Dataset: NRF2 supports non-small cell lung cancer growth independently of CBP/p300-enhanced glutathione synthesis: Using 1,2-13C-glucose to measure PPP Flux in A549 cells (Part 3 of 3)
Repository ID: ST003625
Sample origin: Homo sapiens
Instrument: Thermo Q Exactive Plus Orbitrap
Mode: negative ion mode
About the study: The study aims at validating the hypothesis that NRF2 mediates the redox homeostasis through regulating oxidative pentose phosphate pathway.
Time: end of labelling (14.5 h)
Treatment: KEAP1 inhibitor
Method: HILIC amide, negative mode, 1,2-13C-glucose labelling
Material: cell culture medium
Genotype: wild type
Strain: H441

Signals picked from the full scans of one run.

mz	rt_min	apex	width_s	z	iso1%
179.539	3.59	9.8e4	7	-	-
112.998	3.59	7.5e4	10	-	-
159.938	3.60	1.8e5	43	-	-
171.873	3.60	1.7e5	72	-	-
284.990	3.60	1.6e5	36	-	-
295.920	3.60	7.5e4	8	-	-
157.544	3.60	9.1e4	5	-	-
216.901	3.60	8.6e4	4	-	-
117.927	3.61	9.2e5	11	-	-
201.534	3.61	4.4e5	5	2	27
219.007	3.61	2.1e5	38	-	-
432.084	3.61	1.9e5	23	-	-
202.025	3.61	1.7e5	35	-	-
288.909	3.61	8.3e4	3	-	-
171.065	3.61	6.0e5	3	1	10
404.078	3.61	3.5e5	4	1	29
173.081	3.61	2.7e5	4	-	-
141.070	3.61	2.4e5	2	-	-
314.930	3.61	2.4e5	14	-	-
128.003	3.61	1.2e5	13	-	-
152.999	3.61	8.7e4	3	-	-
342.062	3.62	7.0e5	4	1	20
140.985	3.62	2.1e5	26	-	-
249.099	3.62	1.5e5	5	-	-
100.003	3.62	1.3e5	25	-	-
292.891	3.62	1.1e5	4	-	-
239.201	3.62	8.5e4	6	-	-
217.104	3.62	7.7e4	4	-	-
223.019	3.62	6.4e5	32	-	-
169.877	3.62	4.0e5	87	-	-
141.010	3.62	2.6e5	9	-	-
156.943	3.62	1.2e5	35	-	-
216.992	3.62	1.1e5	11	-	-
315.928	3.62	9.2e4	15	-	-
89.023	3.63	9.7e5	2	-	-
125.899	3.63	2.1e5	4	-	-
141.069	3.63	2.1e5	3	-	-
116.971	3.63	1.0e5	3	-	-
193.014	3.63	7.9e4	12	-	-
82.029	3.63	2.1e5	69	-	-
366.993	3.63	7.8e4	17	-	-
124.000	3.63	6.1e5	12	-	-
217.011	3.63	1.8e5	3	-	-
346.551	3.63	7.9e4	9	-	-
292.946	3.64	1.7e5	15	-	-
310.902	3.64	1.3e5	7	-	-
122.023	3.64	9.6e4	3	-	-
140.962	3.64	2.5e5	6	-	-
143.990	3.64	2.3e5	16	-	-
248.846	3.64	2.0e5	4	-	-
346.260	3.64	9.1e4	3	-	-
391.909	3.65	1.1e5	5	-	-
234.976	3.65	9.0e4	7	-	-
216.899	3.65	8.8e4	5	-	-
125.899	3.65	2.1e5	2	-	-
327.057	3.65	1.5e5	29	-	-
170.045	3.65	1.2e5	7	-	-
122.032	3.65	1.0e5	8	-	-
216.994	3.65	8.9e4	11	-	-
434.052	3.65	8.4e4	4	-	-
89.023	3.66	9.9e5	28	-	-
117.927	3.66	9.4e5	1	-	-
169.086	3.66	9.0e4	2	-	-
147.962	3.66	1.0e5	5	-	-
208.524	3.66	8.0e4	4	-	-
159.029	3.67	1.7e5	3	-	-
61.985	3.67	1.6e5	2	-	-
363.558	3.67	1.0e5	3	-	-
217.106	3.67	9.7e4	8	-	-
142.019	3.67	1.5e6	18	-	-
60.019	3.67	2.3e5	2	-	-
122.024	3.67	1.2e5	8	-	-
141.070	3.68	2.5e5	7	-	-
62.003	3.68	2.2e5	8	-	-
249.100	3.68	1.9e5	8	-	-
284.056	3.68	1.8e5	5	-	-
157.050	3.68	1.3e5	9	-	-
456.995	3.68	1.1e5	16	-	-
116.933	3.68	2.6e5	1	-	-
135.944	3.68	2.0e5	38	-	-
148.969	3.68	1.4e5	13	-	-
125.899	3.69	2.4e5	2	-	-
209.934	3.69	9.9e4	7	-	-
446.099	3.69	9.4e4	9	-	-
141.011	3.70	2.3e5	7	-	-
363.057	3.70	1.6e5	5	-	-
448.079	3.70	1.2e5	5	-	-
140.963	3.70	2.1e5	2	-	-
116.933	3.71	2.5e5	2	-	-
408.067	3.71	7.9e4	5	-	-
110.024	3.71	8.6e4	19	-	-
116.971	3.72	1.1e5	8	-	-
301.035	3.72	8.2e4	15	-	-
125.899	3.72	2.5e5	3	-	-
355.065	3.72	1.8e5	3	-	-
415.577	3.72	9.8e4	6	-	-
201.076	3.72	8.1e4	6	-	-
173.045	3.72	8.6e5	5	-	-
118.926	3.72	2.8e5	56	-	-
248.990	3.72	9.2e4	22	-	-
203.022	3.73	2.2e5	44	-	-
283.029	3.73	1.3e5	7	-	-
141.023	3.73	1.1e5	31	-	-
102.055	3.73	7.6e4	10	-	-
159.102	3.73	7.6e4	9	-	-
188.056	3.73	3.6e5	3	-	-
189.050	3.73	2.5e5	5	-	-
101.980	3.73	8.9e4	15	-	-
359.015	3.73	7.8e4	12	-	-
117.927	3.74	9.5e5	1	-	-
159.065	3.74	2.1e5	13	-	-
119.946	3.74	1.6e5	15	-	-
187.060	3.74	1.5e5	6	-	-
286.912	3.74	1.4e5	14	-	-
143.063	3.74	8.9e4	4	-	-
141.010	3.74	2.6e5	7	-	-
418.057	3.74	1.7e5	11	-	-
415.076	3.74	1.4e5	7	-	-
294.982	3.74	7.2e4	24	-	-
174.048	3.75	7.2e4	5	-	-
299.006	3.75	9.7e5	42	1	10
126.904	3.75	1.4e5	7	-	-
197.008	3.75	7.5e4	8	-	-
297.243	3.75	7.3e4	25	-	-
387.026	3.75	1.1e5	14	-	-
254.961	3.76	8.8e4	6	-	-
116.933	3.76	2.9e5	2	-	-
125.899	3.76	2.7e5	4	-	-
112.984	3.77	3.8e5	27	-	-
143.107	3.77	2.2e5	79	-	-
248.845	3.77	1.8e5	6	-	-
321.064	3.77	1.1e5	3	-	-
248.956	3.77	9.1e4	3	-	-
103.955	3.77	9.0e4	22	-	-
152.985	3.77	7.3e4	3	-	-
140.961	3.77	2.5e5	6	-	-
146.907	3.77	1.9e5	5	-	-
281.983	3.77	7.2e4	6	-	-
141.072	3.78	1.5e5	3	-	-
136.990	3.79	3.4e5	33	-	-
305.023	3.79	2.2e5	20	-	-
364.727	3.79	1.3e5	3	-	-
116.971	3.80	1.1e5	5	-	-
421.076	3.80	1.1e5	4	-	-
73.028	3.80	1.2e6	2	-	-
223.038	3.80	9.7e5	11	-	-
224.023	3.80	9.7e4	7	-	-
425.049	3.81	1.1e5	3	-	-
350.861	3.81	9.4e4	20	-	-
135.055	3.81	7.5e4	5	-	-
224.877	3.81	7.3e4	2	-	-
125.899	3.81	2.6e5	4	-	-
141.069	3.81	2.4e5	5	-	-
141.011	3.81	2.2e5	6	-	-
249.099	3.81	1.9e5	3	-	-
216.944	3.81	1.3e5	3	-	-
140.964	3.81	1.1e5	2	-	-
61.972	3.81	1.0e5	2	-	-
179.047	3.81	9.3e4	3	-	-
300.059	3.81	9.1e4	4	-	-
309.052	3.81	8.7e4	20	-	-
216.994	3.81	7.9e4	5	-	-
339.327	3.81	7.5e4	16	-	-
199.022	3.81	7.3e4	3	-	-
115.039	3.82	6.6e5	35	-	-
141.010	3.82	2.4e5	6	-	-
216.992	3.82	1.1e5	5	-	-
145.050	3.82	1.1e6	7	1	8
99.007	3.82	7.9e5	3	1	6
109.039	3.82	1.1e5	6	-	-
214.987	3.82	9.5e4	2	-	-
224.041	3.82	8.6e4	2	-	-
299.056	3.83	4.0e5	5	-	-
115.002	3.83	3.7e5	7	-	-
201.996	3.83	3.1e5	2	-	-
420.073	3.83	2.9e5	12	-	-
130.991	3.83	2.1e5	7	-	-
290.985	3.83	9.3e4	3	-	-
201.043	3.84	1.4e5	2	-	-
127.000	3.84	1.5e6	2	-	-
119.025	3.84	2.5e5	3	-	-
118.932	3.84	1.2e5	2	-	-
266.046	3.84	8.9e4	13	-	-
137.026	3.84	8.5e4	24	-	-
399.126	3.84	7.6e4	4	-	-
134.894	3.84	2.7e5	5	-	-
223.539	3.84	2.5e5	10	-	-
456.091	3.84	1.5e5	2	-	-
416.581	3.84	8.7e4	6	-	-
122.023	3.84	7.8e4	4	-	-
88.039	3.85	1.4e6	1	-	-
279.095	3.85	1.0e6	2	1	10
298.102	3.85	8.2e5	3	1	11
316.024	3.85	7.5e5	2	1	14
198.088	3.85	4.0e5	2	-	-
154.098	3.85	3.9e5	2	-	-
433.205	3.85	3.7e5	1	-	-
374.088	3.85	3.3e5	2	-	-
247.990	3.85	1.9e5	4	-	-
159.029	3.85	1.5e5	12	-	-
462.108	3.85	1.1e5	2	-	-
179.057	3.85	1.0e5	2	-	-
355.081	3.85	9.9e4	3	-	-
189.040	3.85	9.6e4	3	-	-
255.196	3.85	8.3e4	27	-	-
136.891	3.85	7.5e4	14	-	-
203.990	3.85	7.2e4	5	-	-
301.076	3.85	1.3e6	2	1	8
103.002	3.85	6.0e5	14	-	-
390.064	3.85	4.8e5	2	1	22
217.096	3.85	4.5e5	2	-	-
398.124	3.85	3.7e5	3	-	-
172.108	3.85	3.3e5	2	-	-
425.124	3.85	2.9e5	4	1	18
455.187	3.85	2.1e5	2	-	-
432.111	3.85	1.8e5	1	-	-
61.019	3.85	1.7e5	2	-	-
327.087	3.85	1.6e5	6	-	-
380.105	3.85	1.4e5	3	-	-
369.097	3.85	1.2e5	4	-	-
208.028	3.85	1.0e5	6	-	-
402.100	3.85	8.7e4	1	-	-
484.142	3.85	8.6e4	2	-	-
216.899	3.85	8.5e4	11	-	-
61.001	3.85	7.5e4	11	-	-
161.045	3.86	3.4e5	6	-	-
348.042	3.86	2.6e5	4	-	-
238.081	3.86	1.2e5	2	-	-
328.071	3.86	1.1e5	4	-	-
166.014	3.86	9.4e4	4	-	-
187.024	3.86	9.3e4	6	-	-
267.233	3.86	7.3e4	8	-	-
310.036	3.86	1.2e6	23	1	18
278.000	3.86	8.1e5	7	-	-
131.034	3.86	6.1e5	3	1	8
330.032	3.86	5.9e5	4	-	-
302.055	3.86	1.8e5	5	-	-
144.066	3.86	9.1e4	3	-	-
110.024	3.86	8.2e4	16	-	-
155.070	3.86	8.2e4	13	-	-
203.056	3.86	7.9e4	7	-	-
196.909	3.86	7.6e4	18	-	-
189.050	3.87	2.2e5	5	-	-
273.883	3.87	1.5e5	14	-	-
175.060	3.87	9.1e4	3	-	-
402.085	3.87	7.5e4	8	-	-
436.087	3.87	7.5e4	7	-	-
401.078	3.87	1.6e5	6	-	-
125.899	3.87	1.2e5	3	-	-
354.086	3.87	1.1e5	6	-	-
208.032	3.88	1.6e5	6	-	-
121.040	3.88	1.6e5	3	-	-
241.050	3.88	1.5e5	5	-	-
246.029	3.88	9.7e4	3	-	-
173.117	3.88	7.3e4	21	-	-
435.084	3.88	2.3e5	6	-	-
127.000	3.89	1.4e6	7	-	-
115.039	3.89	5.7e5	2	-	-
141.070	3.89	2.0e5	9	-	-
170.042	3.89	1.2e5	3	-	-
174.961	3.89	9.0e4	32	-	-
85.028	3.89	1.5e5	6	-	-
117.927	3.90	9.8e5	9	-	-
367.050	3.90	7.7e4	4	-	-
141.010	3.90	2.2e5	4	-	-
216.991	3.90	9.6e4	2	-	-
447.083	3.91	1.1e6	11	1	27
463.012	3.91	1.5e5	13	-	-
217.038	3.91	1.3e5	4	-	-
179.047	3.91	1.1e5	3	-	-
256.961	3.91	1.2e5	4	-	-
217.011	3.91	2.0e5	5	-	-
174.040	3.91	1.1e5	2	-	-
137.035	3.92	1.8e5	18	-	-
138.970	3.92	4.0e5	2	-	-
125.899	3.92	2.3e5	3	-	-
366.548	3.92	1.5e5	5	-	-
449.063	3.93	1.2e5	2	-	-
60.019	3.93	2.8e5	5	-	-
130.956	3.93	9.8e4	9	-	-
420.092	3.94	2.0e5	12	-	-
60.031	3.94	1.8e5	9	-	-
373.083	3.94	1.0e5	23	-	-
365.389	3.94	1.4e5	5	-	-
712.121	3.94	9.1e4	5	-	-
216.994	3.94	8.1e4	4	-	-
254.961	3.95	8.7e4	13	-	-
115.039	3.95	5.9e5	48	-	-
192.911	3.95	2.2e5	23	-	-
125.899	3.95	2.2e5	4	-	-
333.562	3.95	1.6e5	7	-	-
130.050	3.95	1.0e5	9	-	-
147.029	3.95	8.5e4	7	-	-
134.864	3.95	7.5e4	10	-	-
356.058	3.96	8.6e5	9	2	32
311.567	3.96	8.3e4	8	-	-
141.010	3.96	2.0e5	9	-	-
114.018	3.96	1.3e5	14	-	-
196.903	3.96	1.0e5	2	-	-
216.992	3.96	9.7e4	4	-	-
249.100	3.97	1.8e5	10	-	-
217.105	3.97	8.1e4	6	-	-
274.979	3.97	7.6e4	4	-	-
283.228	3.97	7.4e4	4	-	-
334.064	3.97	7.3e4	7	-	-
327.063	3.97	1.0e6	7	-	-
92.024	3.97	7.3e4	10	-	-
201.099	3.97	2.5e5	2	-	-
160.024	3.97	8.9e4	3	-	-
96.975	3.98	6.6e5	16	-	-
98.971	3.99	3.5e5	11	-	-
125.899	3.99	1.9e5	3	-	-
328.065	3.99	1.9e5	7	-	-
165.021	3.99	8.0e4	4	-	-
117.927	3.99	9.2e5	2	-	-
365.054	4.00	1.7e5	5	-	-
217.011	4.00	1.4e5	4	-	-
425.070	4.00	8.1e4	8	-	-
99.924	4.00	1.3e5	25	-	-
122.023	4.00	8.4e4	3	-	-
116.933	4.00	2.8e5	3	-	-
118.926	4.01	2.6e5	2	-	-
140.962	4.01	1.7e5	9	-	-
116.886	4.01	7.3e4	13	-	-
127.000	4.01	1.2e6	6	-	-
95.951	4.02	2.5e5	25	-	-
233.978	4.02	1.1e5	16	-	-
146.045	4.03	2.2e5	3	-	-
417.575	4.03	1.8e5	5	-	-
456.995	4.03	1.2e5	7	-	-
274.880	4.04	8.1e4	14	-	-
317.030	4.04	7.7e4	4	-	-
102.055	4.04	7.3e4	4	-	-
181.009	4.04	7.2e4	7	-	-
249.097	4.04	1.5e5	4	-	-
116.933	4.05	3.4e5	8	-	-
221.030	4.05	1.8e5	21	-	-
154.994	4.05	9.3e4	13	-	-
303.013	4.05	7.9e4	2	-	-
342.567	4.05	4.7e5	6	2	50
248.846	4.05	1.6e5	9	-	-
96.968	4.05	1.4e5	41	-	-
151.062	4.05	1.4e5	11	-	-
387.026	4.05	1.2e5	12	-	-
370.737	4.05	7.7e4	2	-	-
545.015	4.05	7.5e4	12	-	-
257.015	4.05	1.7e5	22	-	-
352.058	4.05	1.1e5	4	-	-
371.570	4.05	9.3e4	3	2	72
216.992	4.05	9.3e4	6	-	-
277.713	4.05	9.2e4	9	-	-
233.924	4.05	8.1e4	18	-	-
156.997	4.06	5.4e5	28	-	-
381.009	4.06	2.9e5	14	-	-
74.023	4.06	1.4e5	6	-	-
391.908	4.06	1.3e5	11	-	-
343.570	4.06	8.1e4	3	-	-
169.123	4.06	7.3e4	21	-	-
292.891	4.06	7.2e4	13	-	-
195.905	4.06	6.2e5	32	-	-
141.011	4.06	1.7e5	9	-	-
116.971	4.06	8.3e4	2	-	-
288.909	4.06	8.1e4	4	-	-
141.070	4.07	1.6e5	5	-	-
217.012	4.07	1.6e5	2	-	-
355.978	4.07	1.2e5	18	-	-
272.883	4.07	6.6e5	31	-	-
196.902	4.07	1.7e5	16	-	-
370.403	4.08	8.1e4	4	-	-
216.994	4.08	7.3e4	2	-	-
125.899	4.08	2.6e5	5	-	-
423.589	4.08	1.4e5	6	-	-
402.577	4.09	1.4e5	6	-	-
148.969	4.09	9.7e4	4	-	-
367.541	4.09	7.4e4	8	-	-
155.946	4.09	9.6e4	19	-	-
274.980	4.09	7.2e4	11	-	-
141.010	4.09	1.8e5	9	-	-
478.986	4.09	9.6e4	1	-	-
123.901	4.10	7.6e5	27	-	-
342.051	4.10	1.2e5	3	-	-
216.899	4.10	7.7e4	9	-	-
320.997	4.10	7.4e4	7	-	-
60.019	4.11	2.4e5	1	-	-
145.061	4.12	7.4e5	5	1	8
375.528	4.12	9.5e4	2	-	-
117.018	4.12	3.8e5	4	-	-
314.980	4.12	3.3e5	4	-	-
237.030	4.12	2.7e5	8	-	-
61.019	4.12	1.6e5	3	-	-
118.050	4.12	1.3e5	8	-	-
198.990	4.12	1.2e5	16	-	-
139.974	4.12	8.2e4	3	-	-
121.040	4.13	1.5e5	26	-	-
412.957	4.13	8.6e4	3	-	-
162.939	4.13	7.5e5	4	-	-
142.974	4.13	4.6e5	4	-	-
141.070	4.13	1.5e5	4	-	-
127.050	4.13	1.2e5	7	-	-
159.964	4.13	1.1e5	3	-	-
